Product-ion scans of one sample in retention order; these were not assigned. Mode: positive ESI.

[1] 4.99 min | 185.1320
(70.0668,317)
(72.0824,104)
(86.0982,247)
(98.9772,320)
(116.0725,102)
(116.9878,64)
(120.0827,68)
(125.0729,42)
(129.1042,52)
(143.1200,97)
(169.0785,389)
(170.0818,44)
(181.0996,999)
(182.1032,102)

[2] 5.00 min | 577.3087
(70.0670,999)
(72.0826,70)
(84.0828,147)
(86.0984,127)
(110.0735,102)
(120.0831,54)
(129.1046,131)
(136.0780,107)
(147.0789,161)
(229.1584,165)
(233.1323,82)
(244.1332,585)
(245.1359,65)
(504.2532,57)

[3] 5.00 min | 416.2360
(70.0669,999)
(72.0826,109)
(84.0463,58)
(84.0827,183)
(86.0983,245)
(110.0734,109)
(120.0829,61)
(127.0888,70)
(129.1044,163)
(136.0779,100)
(155.0840,68)
(215.1424,226)
(229.1582,302)
(244.1329,269)

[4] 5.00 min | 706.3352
(70.0671,999)
(84.0828,116)
(86.0985,99)
(110.0735,76)
(129.1047,134)
(136.0782,100)
(147.0790,249)
(203.1062,102)
(227.1069,78)
(233.1325,121)
(244.1334,949)
(245.1364,102)
(261.1279,63)
(504.2538,80)

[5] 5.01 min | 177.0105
(70.0669,712)
(72.0826,249)
(86.0983,486)
(98.9773,999)
(101.0104,76)
(116.0727,253)
(116.9880,219)
(120.0829,156)
(125.0731,72)
(129.1044,86)
(136.0779,83)
(143.1202,172)
(169.0787,604)
(170.0821,69)

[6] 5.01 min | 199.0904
(70.0668,260)
(72.0824,82)
(86.0981,171)
(98.9771,114)
(116.0725,78)
(120.0827,56)
(125.0729,61)
(143.1199,69)
(169.0785,236)
(181.0996,999)
(182.1031,88)

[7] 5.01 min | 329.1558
(70.0670,999)
(72.0826,206)
(84.0463,76)
(84.0827,190)
(86.0983,378)
(110.0734,106)
(116.0728,88)
(120.0830,109)
(129.1045,188)
(136.0780,137)
(143.1203,77)
(215.1425,352)
(229.1583,356)
(244.1330,238)

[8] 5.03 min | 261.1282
(70.0669,999)
(72.0825,275)
(84.0826,156)
(86.0983,452)
(116.0727,267)
(120.0829,254)
(125.0731,96)
(129.1044,176)
(136.0779,188)
(143.1202,193)
(181.1000,812)
(215.1423,399)
(229.1581,409)
(244.1328,243)

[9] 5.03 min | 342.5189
(70.0669,999)
(72.0826,209)
(84.0463,69)
(84.0827,191)
(86.0983,326)
(110.0733,111)
(116.0727,82)
(120.0829,81)
(129.1044,169)
(136.0779,129)
(143.1202,76)
(215.1424,293)
(229.1582,353)
(244.1329,237)

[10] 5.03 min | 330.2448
(70.0669,999)
(72.0826,223)
(84.0463,72)
(84.0827,183)
(86.0983,355)
(110.0733,105)
(116.0727,91)
(120.0829,94)
(129.1044,175)
(136.0779,138)
(143.1202,83)
(215.1424,382)
(229.1582,360)
(244.1328,270)

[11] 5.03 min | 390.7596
(70.0669,999)
(72.0825,138)
(84.0463,55)
(84.0826,173)
(86.0983,242)
(110.0733,110)
(120.0829,62)
(127.0888,60)
(129.1044,149)
(136.0779,76)
(155.0840,68)
(215.1423,223)
(229.1581,279)
(244.1328,280)

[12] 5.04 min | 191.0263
(70.0668,234)
(72.0824,83)
(86.0981,160)
(98.9771,173)
(116.0725,70)
(120.0827,45)
(125.0729,45)
(143.1199,82)
(169.0784,286)
(181.0996,999)
(182.1031,99)

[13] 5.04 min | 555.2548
(70.0670,999)
(72.0826,71)
(84.0827,111)
(86.0984,108)
(110.0734,78)
(120.0830,44)
(129.1045,96)
(136.0780,117)
(147.0789,157)
(227.1065,47)
(229.1584,224)
(233.1322,70)
(244.1331,559)
(245.1360,59)

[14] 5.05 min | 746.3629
(70.0670,912)
(84.0828,64)
(86.0985,58)
(129.1047,59)
(130.0523,60)
(136.0781,80)
(147.0790,266)
(203.1062,73)
(227.1066,67)
(233.1325,144)
(244.1333,999)
(245.1365,103)
(261.1278,80)
(504.2538,94)

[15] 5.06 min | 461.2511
(70.0670,999)
(72.0826,111)
(84.0827,152)
(86.0984,199)
(110.0734,114)
(120.0830,56)
(129.1045,145)
(136.0780,110)
(147.0789,136)
(183.1523,51)
(229.1583,369)
(233.1321,76)
(244.1330,663)
(245.1359,72)

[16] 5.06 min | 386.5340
(70.0669,999)
(72.0825,148)
(84.0826,173)
(86.0983,252)
(110.0733,106)
(116.0727,63)
(120.0829,70)
(127.0888,61)
(129.1044,155)
(136.0779,106)
(155.0839,65)
(215.1423,243)
(229.1581,330)
(244.1328,389)

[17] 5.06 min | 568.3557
(70.0670,999)
(72.0826,64)
(84.0827,104)
(86.0984,94)
(110.0734,77)
(129.1045,97)
(136.0780,122)
(147.0789,209)
(229.1584,252)
(233.1322,99)
(244.1331,754)
(245.1359,83)
(261.1275,62)
(504.2529,65)

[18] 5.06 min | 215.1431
(70.0668,378)
(72.0825,103)
(86.0982,197)
(98.9772,44)
(116.0726,88)
(120.0828,64)
(125.0730,80)
(136.0777,56)
(143.1200,103)
(181.0997,999)
(182.1033,105)
(211.1471,162)
(215.1420,154)

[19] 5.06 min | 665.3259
(70.0670,858)
(72.0827,60)
(84.0828,82)
(86.0984,71)
(110.0735,58)
(129.1047,89)
(136.0781,88)
(147.0790,244)
(227.1067,78)
(233.1324,136)
(244.1333,999)
(245.1364,100)
(261.1278,73)
(504.2534,102)

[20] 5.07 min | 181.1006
(70.0668,173)
(72.0825,79)
(86.0982,117)
(98.9772,189)
(116.0726,61)
(116.9879,55)
(120.0828,37)
(125.0730,32)
(136.0778,37)
(143.1201,121)
(169.0786,193)
(170.0819,22)
(171.1154,47)
(181.0997,999)

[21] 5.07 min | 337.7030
(70.0670,999)
(72.0827,241)
(84.0828,154)
(86.0985,277)
(110.0735,94)
(116.0729,92)
(129.1047,167)
(136.0782,156)
(143.1205,160)
(147.0790,80)
(155.0843,80)
(215.1428,402)
(229.1586,395)
(244.1334,507)

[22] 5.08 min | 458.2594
(70.0670,999)
(72.0826,99)
(84.0464,47)
(84.0827,143)
(86.0984,190)
(110.0734,94)
(120.0830,52)
(129.1046,127)
(136.0780,97)
(147.0789,122)
(229.1584,232)
(233.1322,57)
(244.1331,506)
(245.1361,53)

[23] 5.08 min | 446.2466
(70.0669,999)
(72.0825,95)
(84.0826,134)
(86.0983,197)
(110.0733,95)
(127.0887,65)
(129.1043,120)
(136.0778,85)
(147.0787,100)
(215.1423,166)
(229.1581,265)
(233.1319,68)
(244.1327,599)
(245.1357,70)

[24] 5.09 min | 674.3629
(70.0671,754)
(72.0827,53)
(84.0828,60)
(86.0985,53)
(129.1048,71)
(136.0782,70)
(147.0791,216)
(203.1064,44)
(227.1068,77)
(233.1326,143)
(244.1335,999)
(245.1371,109)
(261.1279,79)
(504.2539,119)

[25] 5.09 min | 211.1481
(70.0669,222)
(72.0826,69)
(86.0984,116)
(116.0728,63)
(125.0732,64)
(143.1203,122)
(171.1157,46)
(181.1001,999)
(182.1036,94)
(211.1475,170)

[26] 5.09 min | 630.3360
(70.0670,823)
(72.0826,57)
(84.0827,78)
(86.0984,69)
(129.1045,73)
(136.0780,82)
(147.0789,217)
(227.1065,72)
(229.1584,104)
(233.1322,133)
(244.1330,999)
(245.1362,104)
(261.1275,80)
(504.2529,132)

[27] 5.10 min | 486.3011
(70.0669,881)
(72.0825,76)
(84.0826,93)
(86.0983,136)
(110.0733,78)
(129.1044,94)
(136.0779,101)
(147.0787,186)
(227.1062,63)
(229.1582,238)
(233.1320,117)
(244.1327,999)
(245.1359,108)
(261.1272,74)

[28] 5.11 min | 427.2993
(70.0668,999)
(72.0824,77)
(84.0825,103)
(86.0982,189)
(127.0886,74)
(129.1042,95)
(136.0777,74)
(147.0786,130)
(155.0837,80)
(215.1421,231)
(229.1579,211)
(233.1317,82)
(244.1324,825)
(245.1356,87)

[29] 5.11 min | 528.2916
(70.0669,999)
(72.0826,59)
(84.0827,76)
(86.0984,101)
(110.0734,53)
(129.1045,56)
(136.0780,94)
(147.0788,200)
(229.1583,132)
(233.1321,91)
(244.1329,743)
(245.1359,72)
(261.1273,49)
(504.2511,76)

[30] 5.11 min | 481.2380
(70.0669,999)
(71.0703,44)
(72.0826,79)
(84.0827,90)
(86.0983,141)
(110.0734,72)
(129.1045,73)
(136.0780,85)
(147.0788,172)
(229.1582,150)
(233.1320,84)
(244.1328,767)
(245.1359,75)
(261.1273,50)

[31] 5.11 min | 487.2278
(70.0669,885)
(72.0825,62)
(84.0826,74)
(86.0983,111)
(110.0733,58)
(129.1044,67)
(136.0779,90)
(147.0787,203)
(227.1061,57)
(229.1581,156)
(233.1319,112)
(244.1327,999)
(245.1363,107)
(261.1271,67)

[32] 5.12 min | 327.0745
(70.0669,999)
(72.0825,332)
(84.0462,87)
(84.0826,115)
(86.0982,245)
(120.0828,76)
(129.1043,94)
(136.0778,77)
(143.1201,225)
(147.0786,107)
(215.1422,285)
(229.1579,196)
(244.1326,641)
(245.1358,69)

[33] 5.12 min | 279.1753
(70.0668,999)
(72.0824,476)
(84.0462,101)
(84.0825,97)
(86.0982,248)
(116.0726,145)
(120.0828,132)
(136.0777,89)
(143.1200,505)
(147.0786,143)
(171.1153,123)
(215.1421,311)
(229.1578,214)
(244.1324,616)

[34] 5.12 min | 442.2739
(70.0668,996)
(72.0825,77)
(84.0826,89)
(86.0982,161)
(110.0732,62)
(129.1043,72)
(136.0778,75)
(147.0786,164)
(215.1422,121)
(229.1580,147)
(233.1318,99)
(244.1325,999)
(245.1361,104)
(261.1269,64)

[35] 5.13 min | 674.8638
(70.0671,584)
(136.0782,42)
(147.0791,239)
(227.1068,61)
(233.1326,138)
(244.1335,999)
(245.1373,117)
(261.1280,72)
(504.2540,130)
(505.2572,41)

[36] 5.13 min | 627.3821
(70.0669,647)
(136.0778,50)
(147.0786,244)
(227.1061,61)
(229.1581,42)
(233.1319,128)
(244.1326,999)
(245.1362,112)
(261.1270,66)
(504.2518,127)

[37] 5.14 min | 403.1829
(70.0669,999)
(72.0825,87)
(84.0826,102)
(86.0983,190)
(110.0733,57)
(129.1044,71)
(136.0779,58)
(147.0788,117)
(155.0840,51)
(215.1423,137)
(229.1581,118)
(233.1318,63)
(244.1326,693)
(245.1358,71)

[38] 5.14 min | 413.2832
(70.0668,999)
(72.0825,82)
(84.0826,85)
(86.0982,173)
(127.0886,66)
(129.1043,74)
(136.0778,66)
(147.0786,128)
(155.0838,62)
(215.1421,188)
(229.1579,130)
(233.1317,79)
(244.1325,827)
(245.1357,83)

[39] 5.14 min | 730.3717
(70.0669,803)
(72.0825,41)
(130.0520,72)
(136.0779,46)
(143.1202,49)
(147.0787,332)
(227.1061,65)
(233.1320,153)
(244.1327,999)
(245.1364,106)
(261.1272,64)
(504.2521,90)

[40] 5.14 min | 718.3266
(70.0669,794)
(130.0520,66)
(136.0778,44)
(143.1202,49)
(147.0786,335)
(227.1061,58)
(233.1319,141)
(244.1326,999)
(245.1363,102)
(261.1270,63)
(504.2518,88)

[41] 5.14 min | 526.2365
(70.0669,999)
(72.0825,46)
(84.0826,51)
(86.0983,60)
(130.0520,51)
(136.0779,85)
(147.0787,251)
(227.1060,47)
(229.1581,78)
(233.1319,100)
(244.1326,863)
(245.1363,87)
(261.1271,51)
(504.2489,76)

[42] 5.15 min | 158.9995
(70.0668,793)
(72.0824,800)
(84.0461,140)
(84.0825,51)
(86.0982,349)
(98.9771,943)
(101.0102,65)
(116.0725,160)
(120.0827,83)
(125.0729,49)
(130.0518,56)
(143.1199,999)
(144.1232,73)
(147.0784,58)

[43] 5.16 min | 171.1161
(70.0669,999)
(72.0825,921)
(84.0462,162)
(84.0826,65)
(86.0982,445)
(98.9772,733)
(116.0726,190)
(120.0828,115)
(125.0730,101)
(130.0520,66)
(143.1201,881)
(147.0786,64)
(169.0786,219)
(171.1154,152)

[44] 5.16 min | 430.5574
(70.0668,927)
(72.0824,64)
(84.0825,68)
(86.0982,134)
(129.1042,52)
(136.0777,55)
(147.0785,152)
(155.0837,52)
(215.1420,139)
(229.1578,114)
(233.1316,94)
(244.1323,999)
(245.1359,108)
(261.1267,61)

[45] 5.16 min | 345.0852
(70.0668,999)
(72.0824,302)
(84.0462,73)
(84.0825,87)
(86.0982,191)
(129.1042,75)
(143.1200,201)
(147.0786,116)
(155.0837,64)
(215.1420,286)
(229.1578,165)
(233.1316,72)
(244.1324,739)
(245.1356,81)

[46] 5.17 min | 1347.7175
(147.0791,148)
(233.1326,99)
(244.1335,999)
(245.1373,110)
(261.1280,61)
(504.2541,417)
(505.2573,113)
(573.3245,75)
(631.3354,64)
(674.3620,394)
(675.3649,146)
(696.3444,554)
(697.3472,207)
(712.3100,80)

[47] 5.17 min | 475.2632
(70.0668,798)
(72.0824,65)
(84.0825,62)
(86.0982,82)
(110.0732,43)
(129.1043,62)
(136.0778,71)
(147.0786,188)
(227.1059,53)
(229.1579,122)
(233.1317,108)
(244.1325,999)
(245.1360,108)
(261.1269,67)

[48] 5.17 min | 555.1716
(70.0668,999)
(71.0701,45)
(84.0825,46)
(86.0982,48)
(130.0519,56)
(136.0778,86)
(147.0786,287)
(227.1059,60)
(229.1579,77)
(233.1317,118)
(244.1325,962)
(245.1360,103)
(261.1269,58)
(504.2506,94)

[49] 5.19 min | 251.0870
(70.0668,799)
(72.0824,295)
(84.0462,73)
(86.0982,206)
(116.0725,102)
(120.0827,88)
(125.0729,94)
(143.1200,260)
(181.0996,999)
(182.1031,92)
(211.1469,85)
(215.1418,224)
(229.1574,84)
(244.1320,233)

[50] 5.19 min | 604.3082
(70.0668,677)
(72.0825,46)
(84.0826,52)
(86.0982,49)
(129.1043,48)
(136.0778,61)
(147.0786,210)
(227.1061,60)
(229.1580,62)
(233.1318,128)
(244.1326,999)
(245.1357,106)
(261.1270,74)
(504.2518,137)

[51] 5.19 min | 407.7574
(70.0668,999)
(72.0824,85)
(84.0825,78)
(86.0982,181)
(110.0732,58)
(127.0886,89)
(129.1042,70)
(147.0786,86)
(155.0838,94)
(215.1421,314)
(229.1579,150)
(233.1317,59)
(244.1324,615)
(245.1356,64)

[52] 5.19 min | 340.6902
(70.0668,999)
(72.0824,250)
(84.0461,65)
(84.0825,93)
(86.0981,214)
(116.0725,77)
(120.0827,69)
(129.1042,93)
(143.1200,162)
(147.0785,89)
(155.0837,93)
(215.1420,452)
(229.1577,217)
(244.1323,599)

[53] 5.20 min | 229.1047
(70.0671,309)
(72.0827,100)
(86.0985,99)
(116.0729,91)
(120.0832,56)
(143.1205,197)
(171.1159,74)
(181.1004,999)
(182.1039,103)
(211.1478,142)
(215.1428,312)
(229.1045,41)

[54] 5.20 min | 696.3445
(70.0669,762)
(72.0826,44)
(84.0827,42)
(129.1045,44)
(130.0522,48)
(136.0780,62)
(147.0789,290)
(203.1060,42)
(227.1065,64)
(233.1322,130)
(244.1330,999)
(245.1367,101)
(261.1274,69)
(504.2527,97)

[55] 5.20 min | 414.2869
(70.0668,999)
(72.0824,79)
(84.0825,73)
(86.0982,178)
(127.0886,108)
(129.1042,65)
(136.0777,56)
(147.0785,66)
(155.0837,107)
(169.1360,52)
(215.1420,369)
(229.1578,153)
(244.1324,442)
(272.1638,51)

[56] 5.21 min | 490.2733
(70.0669,998)
(72.0825,86)
(84.0826,90)
(86.0983,120)
(110.0733,78)
(129.1044,83)
(136.0778,105)
(147.0787,202)
(227.1061,60)
(229.1581,202)
(233.1319,112)
(244.1327,999)
(245.1357,106)
(261.1270,71)

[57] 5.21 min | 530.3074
(70.0669,999)
(72.0825,77)
(84.0826,85)
(86.0983,95)
(110.0733,67)
(129.1044,72)
(136.0779,111)
(147.0787,204)
(229.1581,192)
(233.1319,98)
(244.1327,858)
(245.1357,87)
(261.1271,63)
(504.2516,95)

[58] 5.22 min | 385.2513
(70.0671,999)
(72.0827,114)
(84.0828,85)
(86.0985,210)
(116.0730,72)
(127.0891,114)
(129.1047,82)
(155.0843,155)
(215.1429,732)
(216.1465,76)
(229.1587,321)
(233.1325,65)
(244.1335,580)
(272.1651,123)

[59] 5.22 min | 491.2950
(70.0669,999)
(72.0826,91)
(84.0827,100)
(86.0984,130)
(110.0734,82)
(129.1045,87)
(136.0780,107)
(147.0788,173)
(203.1060,54)
(229.1583,209)
(233.1321,89)
(244.1329,778)
(245.1360,81)
(261.1274,61)

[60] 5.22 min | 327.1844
(70.0668,999)
(72.0824,165)
(84.0825,89)
(86.0982,258)
(116.0725,87)
(120.0827,82)
(129.1042,74)
(143.1200,97)
(155.0837,120)
(215.1420,715)
(216.1456,77)
(229.1577,184)
(244.1323,247)
(272.1638,98)

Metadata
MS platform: Q Exactive
Preparation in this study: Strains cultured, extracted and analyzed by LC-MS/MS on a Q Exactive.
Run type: pooled QC
Study: Tiny Earth JGI strains Batch 1
Tags: Tiny Earth, JGI, Antibiotic Discovery
MassIVE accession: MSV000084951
